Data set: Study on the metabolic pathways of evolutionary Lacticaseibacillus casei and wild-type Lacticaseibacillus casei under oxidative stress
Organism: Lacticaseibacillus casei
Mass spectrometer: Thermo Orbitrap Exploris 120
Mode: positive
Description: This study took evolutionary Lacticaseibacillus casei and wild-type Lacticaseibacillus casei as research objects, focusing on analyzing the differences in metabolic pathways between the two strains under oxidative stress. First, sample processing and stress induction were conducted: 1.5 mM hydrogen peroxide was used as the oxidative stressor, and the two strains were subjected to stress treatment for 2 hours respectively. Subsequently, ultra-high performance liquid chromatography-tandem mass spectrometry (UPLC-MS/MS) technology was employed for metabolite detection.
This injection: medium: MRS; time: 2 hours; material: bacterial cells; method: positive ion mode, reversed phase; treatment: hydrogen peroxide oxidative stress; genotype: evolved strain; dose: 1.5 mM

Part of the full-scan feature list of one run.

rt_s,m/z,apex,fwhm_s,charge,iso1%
171,399.193,5.5e6,4,2,43
171,441.701,5.3e6,2,2,55
171,526.242,4.6e6,3,2,44
171,642.310,4.5e6,2,1,35
171,470.213,3.6e6,4,-,-
171,786.365,2.3e6,2,1,42
171,335.164,2.1e6,3,2,40
171,251.137,2.1e6,2,-,-
171,456.730,1.9e6,2,-,-
172,477.220,1.3e7,2,1,17
172,470.236,1.2e7,2,2,36
172,418.704,8.6e6,2,-,-
172,357.213,4.6e6,2,1,16
172,167.100,3.9e6,2,2,18
172,390.194,3.4e6,2,2,28
172,598.268,3.4e6,2,2,64
172,333.193,2.7e6,2,1,26
172,432.721,2.4e6,2,2,42
172,882.397,1.9e6,2,1,51
172,541.249,1.1e7,2,2,60
172,402.193,6.1e6,2,2,42
172,525.254,5.6e6,2,2,49
172,836.403,2.7e6,2,1,29
172,79.869,2.4e6,1,-,-
172,698.784,2.4e6,3,2,55
172,363.201,2.2e6,2,2,52
172,271.632,2.1e6,2,-,-
172,837.364,1.9e6,2,3,142
172,360.213,1.2e7,2,1,13
172,442.242,5.6e6,2,-,-
172,797.380,4.2e6,3,-,-
172,315.148,3.0e6,2,2,31
172,290.171,2.9e6,4,-,-
172,237.650,2.0e6,3,-,-
172,631.296,1.9e6,2,-,-
172,314.182,1.9e6,3,-,-
172,179.129,5.8e6,2,2,17
172,300.671,5.6e6,3,2,37
172,546.283,2.3e6,4,2,62
172,641.329,2.2e6,2,-,-
172,497.190,2.1e6,3,3,142
172,486.238,2.1e6,2,3,81
172,399.217,2.1e6,2,2,41
173,317.182,5.0e6,3,-,-
173,437.215,4.9e6,2,1,23
173,79.870,4.6e6,1,-,-
173,799.846,3.9e6,3,2,78
173,597.792,3.3e6,3,-,-
173,79.925,3.1e6,2,-,-
173,569.759,2.5e6,4,2,59
173,299.682,2.5e6,3,-,-
173,288.192,4.3e6,2,-,-
173,243.134,4.1e6,2,-,-
173,432.209,3.7e6,4,1,23
173,458.225,1.1e7,2,1,19
173,612.299,1.0e7,6,1,33
173,465.238,9.6e6,2,2,43
173,261.145,8.2e6,2,-,-
173,385.178,3.0e6,2,-,-
173,262.153,2.9e6,2,-,-
173,290.161,2.4e6,1,-,-
173,534.240,2.3e6,2,1,31
173,486.259,2.2e6,1,-,-
173,653.825,1.9e6,1,-,-
173,499.215,6.4e6,3,1,22
173,304.150,6.0e6,2,1,15
173,618.798,3.9e6,2,2,60
173,405.212,3.3e6,2,2,52
173,540.279,2.0e6,2,-,-
173,537.279,1.9e6,3,-,-
174,286.176,4.2e6,11,-,-
174,459.245,3.8e6,2,-,-
174,639.311,3.3e6,3,1,35
174,515.246,2.5e6,3,-,-
174,413.964,2.1e6,3,-,-
174,410.217,2.1e6,3,-,-
174,504.249,1.3e7,3,2,56
174,487.253,6.0e6,2,1,29
174,584.304,5.4e6,2,1,27
174,479.580,3.3e6,3,3,73
174,329.182,2.0e6,5,-,-
174,475.247,1.9e6,3,-,-
174,472.227,1.3e7,4,2,46
174,526.263,9.8e6,2,1,26
174,343.198,8.8e6,3,1,15
174,276.156,7.6e6,2,1,16
174,582.289,7.3e6,2,-,-
174,489.225,5.1e6,2,-,-
174,463.247,5.0e6,3,2,42
174,388.219,3.3e6,2,-,-
174,234.134,2.6e6,3,-,-
174,442.193,2.5e6,3,2,43
174,855.874,2.5e6,2,2,103
174,244.129,2.4e6,3,-,-
174,546.620,2.0e6,3,-,-
174,507.231,1.9e6,2,2,44
175,570.289,4.5e6,2,1,34
175,584.339,4.1e6,3,1,32
175,348.177,3.4e6,3,-,-
175,436.217,2.5e6,2,-,-
175,373.700,2.0e6,3,2,69
175,629.800,7.0e6,3,2,77
175,662.816,5.5e6,3,2,68
175,453.555,5.2e6,2,3,59
175,724.411,5.0e6,2,1,32
175,730.357,4.3e6,2,2,83
175,408.198,4.1e6,3,2,37
175,122.096,3.1e6,2,-,-
175,409.966,2.8e6,2,2,43
175,628.792,2.5e6,3,-,-
175,772.311,2.3e6,3,-,-
175,424.544,2.2e6,2,3,70
175,283.650,2.1e6,1,-,-
175,911.392,2.0e6,3,1,64
175,480.723,2.0e6,5,2,64
175,636.315,2.0e6,2,-,-
175,644.303,2.0e6,3,-,-
175,346.198,2.0e6,2,-,-
175,626.780,1.9e6,2,2,64
175,105.070,1.9e6,2,-,-
175,505.731,1.3e7,3,2,51
175,654.302,1.2e7,3,2,71
175,219.134,9.2e6,2,-,-
175,456.201,8.3e6,2,2,56
175,323.671,7.0e6,2,2,30
175,674.829,6.3e6,3,2,82
175,571.612,3.5e6,2,3,75
175,465.730,2.5e6,3,-,-
175,697.315,2.4e6,2,-,-
175,489.730,1.1e7,2,2,55
175,652.638,1.1e7,2,3,113
175,489.981,1.0e7,2,2,31
175,487.238,8.2e6,2,3,79
175,291.666,7.4e6,2,2,29
175,312.192,5.9e6,3,1,17
175,334.161,5.6e6,2,-,-
175,332.182,5.0e6,2,-,-
175,526.242,4.8e6,2,2,60
175,228.134,4.8e6,3,-,-
175,180.136,4.1e6,2,-,-
175,359.266,2.8e6,2,-,-
175,379.693,2.7e6,3,-,-
175,572.267,2.7e6,2,-,-
175,333.172,2.2e6,3,-,-
175,211.108,2.0e6,3,-,-
176,332.218,5.5e6,2,-,-
176,754.337,4.7e6,2,1,38
176,267.637,4.6e6,2,2,24
176,573.948,4.1e6,2,3,91
176,315.148,4.0e6,2,-,-
176,563.283,2.9e6,2,2,62
176,747.859,2.7e6,3,2,95
176,457.241,2.7e6,3,-,-
176,306.653,6.7e6,3,2,35
176,423.209,5.5e6,3,2,43
176,438.738,5.4e6,2,2,50
176,867.385,5.3e6,2,1,40
176,495.257,4.6e6,3,1,28
176,373.209,4.2e6,3,-,-
176,568.617,4.1e6,2,3,77
176,377.672,2.7e6,2,2,40
176,411.727,5.1e6,2,-,-
176,522.266,4.4e6,3,3,68
176,703.838,3.5e6,3,2,75
176,74.093,2.6e6,2,-,-
176,712.327,2.4e6,3,-,-
176,583.288,2.4e6,4,2,62
176,204.136,2.3e6,2,-,-
177,412.225,8.2e6,2,2,39
177,499.288,5.7e6,2,1,27
177,593.776,3.8e6,2,2,57
177,344.661,3.5e6,2,-,-
177,321.185,2.7e6,3,2,32
177,371.199,2.2e6,5,-,-
177,695.343,2.0e6,3,2,80
177,632.317,7.6e6,3,2,40
177,391.220,4.6e6,2,2,37
177,564.768,3.8e6,2,2,60
177,597.791,3.5e6,2,2,79
177,215.139,2.4e6,3,-,-
177,454.266,2.1e6,2,-,-
177,306.145,2.1e6,2,-,-
177,306.677,1.4e7,2,2,32
177,632.066,4.8e6,3,2,111
177,336.190,4.1e6,3,2,31
177,466.573,3.9e6,2,3,67
177,367.161,3.7e6,3,-,-
177,487.253,3.4e6,2,1,28
177,221.624,3.2e6,3,-,-
177,380.194,2.6e6,2,-,-
177,460.715,2.5e6,3,2,61
177,627.315,2.5e6,4,-,-
177,842.419,2.2e6,2,3,118
177,300.671,2.2e6,2,-,-
177,335.188,2.1e6,3,-,-
177,915.425,1.9e6,3,2,135
177,810.364,6.5e6,3,1,46
177,302.171,5.1e6,3,-,-
177,769.857,4.9e6,2,2,73
177,714.343,4.8e6,2,1,36
